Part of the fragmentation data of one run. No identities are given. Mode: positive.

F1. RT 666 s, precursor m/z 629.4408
227.206 6, 283.271 6, 309.286 4, 389.262 4, 621.438 5, 626.428 3, 626.498 7, 627.438 5, 627.516 5, 627.926 4, 629.440 100

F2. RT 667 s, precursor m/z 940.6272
89.061 2, 109.105 1, 133.089 3, 177.114 2, 263.244 2, 265.256 1, 307.272 16, 308.272 4, 309.287 28, 310.289 5, 437.246 1, 481.271 1, 853.073 2, 861.568 2, 863.077 1, 936.701 3, 937.714 8, 938.146 2, 938.646 3, 938.720 3, 940.624 100

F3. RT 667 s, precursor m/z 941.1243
89.063 2, 109.102 1, 121.102 1, 133.090 3, 177.115 2, 307.272 14, 308.276 4, 309.287 27, 310.291 7, 437.253 1, 481.279 2, 526.394 1, 569.329 1, 861.572 2, 918.612 2, 937.708 5, 938.148 1, 938.636 3, 938.724 4, 939.117 1, 941.125 100

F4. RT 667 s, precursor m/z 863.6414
177.119 1, 253.222 4, 254.227 3, 269.257 1, 283.272 1, 297.250 1, 307.270 6, 308.274 3, 309.287 5, 310.287 1, 393.232 1, 411.259 1, 447.301 1, 811.205 1, 859.683 1, 860.571 1, 860.712 1, 861.352 1, 861.573 8, 861.690 1, 862.079 6, 863.642 100

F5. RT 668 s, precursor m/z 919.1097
89.064 1, 133.092 2, 263.243 2, 307.270 14, 308.275 3, 309.287 21, 310.292 5, 311.295 1, 525.309 1, 831.051 1, 840.555 1, 875.088 1, 896.609 2, 915.685 4, 916.136 2, 916.331 1, 916.649 6, 917.005 1, 917.128 2, 917.504 1, 917.581 1, 919.111 100

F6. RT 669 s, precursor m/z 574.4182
133.105 5, 145.104 5, 159.122 11, 202.127 5, 214.128 10, 215.136 29, 215.186 11, 227.136 27, 228.142 6, 230.161 69, 231.163 10, 242.161 15, 243.165 4, 291.166 6, 306.193 11, 330.195 7, 370.226 5, 382.226 5, 558.387 100, 559.391 45, 560.398 9, 574.418 46

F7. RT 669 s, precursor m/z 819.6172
253.225 3, 254.226 2, 269.257 2, 307.271 2, 308.274 1, 309.287 2, 817.558 2, 817.592 2, 817.987 1, 818.051 2, 819.617 100

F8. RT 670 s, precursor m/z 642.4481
253.223 7, 255.236 9, 307.273 3, 309.291 4, 639.437 7, 640.432 6, 642.447 100

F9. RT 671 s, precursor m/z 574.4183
133.105 5, 145.106 5, 159.123 10, 202.130 5, 214.128 6, 215.136 24, 215.186 11, 226.130 4, 227.136 21, 228.143 6, 230.160 69, 231.163 12, 242.161 14, 291.170 8, 306.194 13, 330.195 6, 558.388 100, 559.392 43, 560.395 9, 574.419 60

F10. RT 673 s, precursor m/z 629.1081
117.093 3, 215.150 2, 283.268 3, 331.220 2, 347.269 3, 380.253 2, 389.260 4, 409.784 2, 438.304 5, 447.304 3, 467.324 3, 467.826 2, 506.349 2, 563.394 3, 621.424 3, 625.500 3, 626.417 2, 626.474 4, 626.494 5, 627.419 3, 627.509 13, 629.110 100

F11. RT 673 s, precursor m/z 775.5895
108.093 1, 117.092 2, 253.223 2, 269.254 1, 283.267 1, 307.270 3, 309.288 4, 435.302 1, 496.342 2, 612.435 1, 645.560 2, 699.991 1, 773.552 5, 773.842 3, 774.012 3, 775.589 100

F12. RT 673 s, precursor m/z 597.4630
230.153 13, 255.238 15, 309.285 11, 344.181 15, 584.403 10, 595.389 21, 597.463 100

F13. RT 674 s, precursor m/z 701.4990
184.080 13, 307.274 2, 309.286 4, 338.208 2, 365.116 2, 600.526 2, 646.567 1, 698.089 2, 698.474 5, 698.985 2, 699.485 28, 699.992 4, 701.499 100

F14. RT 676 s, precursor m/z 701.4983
184.077 15, 309.287 4, 698.471 2, 698.999 2, 699.396 3, 699.481 27, 699.989 4, 701.499 100

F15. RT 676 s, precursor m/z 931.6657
117.094 3, 157.126 4, 281.256 3, 309.287 9, 389.257 3, 475.298 4, 505.346 3, 533.344 3, 563.402 3, 599.519 3, 852.569 4, 853.075 5, 853.576 4, 927.687 5, 928.670 5, 928.708 6, 929.134 5, 929.622 3, 929.705 7, 931.660 100

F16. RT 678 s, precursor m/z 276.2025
148.084 10, 176.111 10, 178.126 5, 188.117 12, 189.117 8, 190.123 8, 202.128 13, 218.160 100, 219.165 18, 274.282 13

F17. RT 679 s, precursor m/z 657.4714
309.286 3, 344.215 2, 654.440 2, 654.475 2, 655.457 27, 655.963 6, 657.472 100

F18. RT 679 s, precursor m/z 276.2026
162.094 8, 174.098 7, 176.111 5, 178.131 6, 190.128 12, 202.128 15, 218.160 100, 219.168 17, 274.279 9

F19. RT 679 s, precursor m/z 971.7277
227.205 4, 228.210 2, 253.223 2, 254.228 1, 255.236 2, 256.244 2, 283.272 5, 284.274 2, 309.290 8, 310.296 3, 887.592 1, 888.111 2, 889.091 1, 967.701 1, 967.765 1, 968.785 2, 971.725 100

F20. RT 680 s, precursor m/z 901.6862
175.134 4, 255.238 9, 281.257 5, 283.275 4, 309.290 16, 897.604 4, 898.113 10, 898.605 7, 898.688 4, 899.613 4, 901.684 100

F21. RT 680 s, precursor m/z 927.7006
227.207 3, 228.210 1, 255.240 2, 256.243 1, 281.255 2, 282.259 2, 309.288 3, 310.288 2, 923.745 1, 924.655 1, 924.748 1, 925.664 1, 927.698 100

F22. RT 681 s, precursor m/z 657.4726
309.289 2, 654.440 2, 655.455 31, 655.951 3, 657.473 100

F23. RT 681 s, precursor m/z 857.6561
227.207 2, 228.209 1, 255.241 6, 256.242 4, 257.241 1, 283.271 1, 284.277 1, 309.289 1, 776.037 1, 803.178 1, 853.574 1, 853.701 1, 854.080 1, 854.583 1, 854.674 1, 854.930 1, 855.096 2, 855.358 1, 855.601 3, 855.889 1, 856.104 1, 857.655 100

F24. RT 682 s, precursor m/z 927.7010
227.208 2, 228.212 2, 253.223 1, 255.240 2, 256.241 2, 281.253 1, 282.259 1, 283.273 2, 309.288 4, 310.291 2, 923.744 1, 924.655 1, 924.688 1, 924.746 1, 925.158 1, 925.399 1, 927.701 100

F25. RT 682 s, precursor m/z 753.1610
121.102 3, 146.988 3, 255.240 4, 265.255 2, 283.275 4, 309.287 36, 310.290 14, 437.249 3, 525.306 4, 569.331 4, 571.484 3, 619.541 4, 729.815 3, 730.148 4, 738.149 3, 749.496 3, 749.568 4, 750.488 5, 750.578 4, 750.858 4, 751.511 7, 753.162 100

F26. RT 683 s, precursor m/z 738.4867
89.063 3, 207.106 4, 265.257 3, 283.273 3, 307.272 4, 309.241 3, 309.288 58, 310.295 8, 525.307 4, 569.336 5, 613.355 3, 723.483 3, 735.480 10, 735.518 8, 736.179 3, 736.512 8, 738.484 100

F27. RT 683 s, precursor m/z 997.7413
253.224 3, 283.272 4, 309.288 18, 310.293 5, 994.667 62, 995.169 71, 995.670 43, 996.171 19, 997.743 100

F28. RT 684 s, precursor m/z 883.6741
227.208 2, 228.211 1, 255.240 2, 256.243 1, 281.256 2, 282.260 1, 309.288 2, 310.292 1, 879.721 1, 880.721 1, 883.673 100

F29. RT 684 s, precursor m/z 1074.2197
133.091 4, 177.117 2, 283.272 3, 309.288 41, 310.292 10, 986.668 2, 994.667 3, 995.167 2, 995.674 2, 1039.200 2, 1071.236 4, 1071.739 4, 1072.241 3, 1074.219 100

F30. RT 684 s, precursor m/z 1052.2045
133.089 3, 283.271 3, 309.289 40, 310.292 11, 311.293 2, 972.656 2, 973.163 2, 1049.224 2, 1049.724 4, 1050.229 3, 1052.205 100

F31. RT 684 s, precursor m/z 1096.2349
133.092 4, 309.289 48, 310.292 9, 1008.182 3, 1008.683 4, 1016.686 3, 1017.182 3, 1029.695 2, 1030.195 2, 1093.248 3, 1093.750 4, 1094.256 4, 1096.233 100

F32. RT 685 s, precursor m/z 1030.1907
133.091 4, 283.271 3, 309.288 39, 310.291 9, 1027.215 3, 1027.713 4, 1028.216 3, 1030.193 100

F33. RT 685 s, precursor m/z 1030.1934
133.090 3, 283.272 2, 309.289 42, 310.292 10, 1027.209 3, 1027.714 4, 1028.220 2, 1030.192 100

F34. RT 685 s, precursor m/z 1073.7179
133.091 3, 309.288 50, 310.292 10, 985.663 2, 986.161 3, 986.667 2, 1008.175 3, 1071.235 4, 1071.742 5, 1073.718 100

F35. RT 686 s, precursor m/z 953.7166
253.225 2, 254.228 1, 255.239 2, 256.243 1, 283.270 1, 307.275 2, 308.280 1, 309.289 7, 310.291 3, 949.770 1, 950.641 18, 951.144 21, 951.641 12, 952.142 5, 953.718 100

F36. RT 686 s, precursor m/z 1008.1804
133.091 3, 265.263 2, 283.272 3, 309.289 40, 310.292 9, 1005.198 2, 1005.699 3, 1006.201 2, 1008.179 100

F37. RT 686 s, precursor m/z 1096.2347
133.090 3, 177.117 2, 309.289 38, 310.291 9, 789.552 2, 1007.688 2, 1008.179 5, 1008.684 4, 1009.176 2, 1016.687 2, 1029.692 3, 1030.193 2, 1030.694 2, 1073.724 2, 1093.248 3, 1093.761 4, 1094.253 3, 1096.233 100

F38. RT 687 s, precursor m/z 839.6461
227.207 1, 228.211 1, 255.238 1, 256.244 1, 281.258 1, 282.260 1, 309.289 2, 310.292 1, 839.646 100

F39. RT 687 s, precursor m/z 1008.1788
133.089 3, 283.272 2, 309.289 37, 310.292 7, 1005.201 2, 1005.706 3, 1006.197 2, 1008.178 100

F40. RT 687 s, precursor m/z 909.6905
253.224 3, 254.227 1, 255.238 1, 256.243 1, 281.258 1, 307.272 1, 309.289 3, 310.293 2, 905.735 1, 906.612 3, 906.742 1, 907.114 2, 907.616 2, 908.118 1, 909.689 100

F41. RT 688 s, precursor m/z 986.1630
133.090 2, 283.271 2, 309.288 36, 310.291 7, 982.739 2, 983.183 2, 983.682 2, 984.189 2, 986.164 100

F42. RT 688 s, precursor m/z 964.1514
89.063 1, 133.091 2, 283.272 4, 309.288 35, 310.291 8, 960.163 3, 960.688 14, 961.190 19, 961.693 10, 962.191 6, 964.151 100

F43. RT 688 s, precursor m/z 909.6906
253.224 2, 254.228 1, 255.240 2, 256.244 1, 307.274 1, 309.288 4, 310.291 2, 905.740 1, 906.612 5, 906.740 1, 907.117 6, 907.619 4, 908.117 1, 909.690 100

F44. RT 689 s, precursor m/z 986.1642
133.091 2, 283.273 1, 309.288 34, 310.291 8, 983.183 2, 983.691 3, 986.166 100

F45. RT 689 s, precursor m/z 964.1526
133.090 2, 265.261 2, 283.272 2, 309.289 31, 310.293 6, 960.163 1, 960.689 9, 961.188 10, 961.692 7, 962.188 4, 964.151 100

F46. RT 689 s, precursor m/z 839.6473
133.088 1, 227.203 1, 253.225 2, 255.238 1, 256.248 1, 281.257 4, 282.258 1, 283.270 3, 309.290 10, 310.292 3, 755.516 1, 782.182 3, 782.515 3, 782.859 2, 796.858 1, 797.186 1, 797.524 2, 835.688 1, 836.609 2, 837.093 1, 837.609 2, 839.645 100

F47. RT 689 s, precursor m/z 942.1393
133.089 2, 177.118 2, 283.275 3, 309.288 32, 310.292 7, 938.715 2, 939.167 1, 939.668 2, 939.729 2, 942.138 100

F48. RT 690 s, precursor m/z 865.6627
253.225 2, 254.228 1, 255.237 1, 281.258 1, 309.287 2, 310.293 2, 862.588 1, 863.088 1, 863.595 1, 865.663 100

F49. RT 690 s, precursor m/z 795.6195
227.205 1, 255.242 1, 309.291 2, 310.293 1, 795.619 100

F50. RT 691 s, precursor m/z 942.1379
133.091 2, 283.272 2, 309.288 31, 310.292 6, 919.616 1, 938.718 4, 939.161 2, 939.658 2, 942.138 100

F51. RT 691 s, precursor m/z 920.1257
133.091 2, 283.274 2, 309.288 34, 310.291 7, 916.696 2, 917.642 2, 920.123 100

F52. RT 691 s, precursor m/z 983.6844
133.091 6, 265.261 5, 309.289 100, 310.292 21, 311.294 4, 897.607 4, 898.109 5, 919.633 4, 979.735 12, 980.735 15, 981.741 7, 983.690 7

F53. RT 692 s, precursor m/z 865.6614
253.225 2, 254.228 1, 255.240 2, 256.244 1, 269.256 1, 307.273 1, 308.276 1, 309.288 2, 310.292 1, 862.587 4, 863.088 3, 863.591 2, 864.090 1, 865.663 100

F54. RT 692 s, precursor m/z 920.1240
133.090 1, 265.263 1, 309.289 31, 310.293 6, 916.678 2, 917.146 1, 917.652 2, 920.124 100

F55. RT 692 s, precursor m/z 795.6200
186.130 1, 195.007 1, 253.222 1, 281.253 1, 283.271 1, 309.291 9, 310.288 3, 712.001 1, 738.151 3, 738.487 1, 738.815 1, 758.036 1, 791.551 1, 792.073 1, 792.562 1, 793.547 1, 795.619 100

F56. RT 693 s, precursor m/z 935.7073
133.091 4, 269.257 3, 281.258 5, 282.259 3, 307.274 3, 309.288 61, 310.293 12, 897.610 6, 898.110 9, 898.610 6, 899.115 4, 906.609 4, 933.622 3, 934.130 4, 935.706 100

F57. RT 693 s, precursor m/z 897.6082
133.091 2, 265.263 2, 283.275 2, 309.289 27, 310.290 6, 311.296 1, 862.591 1, 893.685 13, 894.691 6, 895.134 1, 895.642 2, 895.702 3, 897.609 100

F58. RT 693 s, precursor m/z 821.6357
253.224 1, 254.230 1, 255.240 1, 309.288 1, 310.292 1, 818.564 1, 819.066 1, 821.636 100

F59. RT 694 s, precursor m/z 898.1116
133.091 1, 265.261 2, 309.290 27, 310.292 6, 311.297 1, 863.089 1, 893.691 2, 894.690 10, 895.635 2, 895.687 3, 896.604 2, 898.111 100

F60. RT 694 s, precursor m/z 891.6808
133.091 1, 269.257 1, 281.256 3, 282.261 2, 307.272 2, 308.279 2, 309.289 7, 310.291 2, 854.082 1, 854.586 1, 887.722 1, 888.732 1, 890.104 1, 891.681 100

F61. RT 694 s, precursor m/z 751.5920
307.272 2, 309.288 4, 310.290 1, 749.529 1, 751.593 100

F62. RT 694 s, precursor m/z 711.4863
184.082 2, 216.145 8, 217.151 4, 218.154 2, 307.277 9, 309.289 12, 310.300 2, 430.328 3, 645.560 6, 646.556 2, 678.478 3, 678.983 2, 696.470 2, 699.488 2, 708.483 3, 708.576 3, 708.802 8, 709.139 13, 709.463 9, 709.571 4, 709.816 4, 711.488 100

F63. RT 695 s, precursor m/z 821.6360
253.225 1, 255.241 2, 256.242 1, 269.256 1, 307.273 1, 309.290 2, 310.292 1, 818.564 2, 819.060 2, 819.566 1, 821.636 100

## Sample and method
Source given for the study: food metagenome
Instrument: maXis
Preparation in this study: Standard ethanol extraction of liquid foods; C18 reversed-phase UHPLC on a Bruker maXis Impact, positive polarity data-dependent MS/MS.
Sample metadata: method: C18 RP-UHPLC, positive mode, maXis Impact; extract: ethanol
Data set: GFOP - Food - Plate8 normalLQ
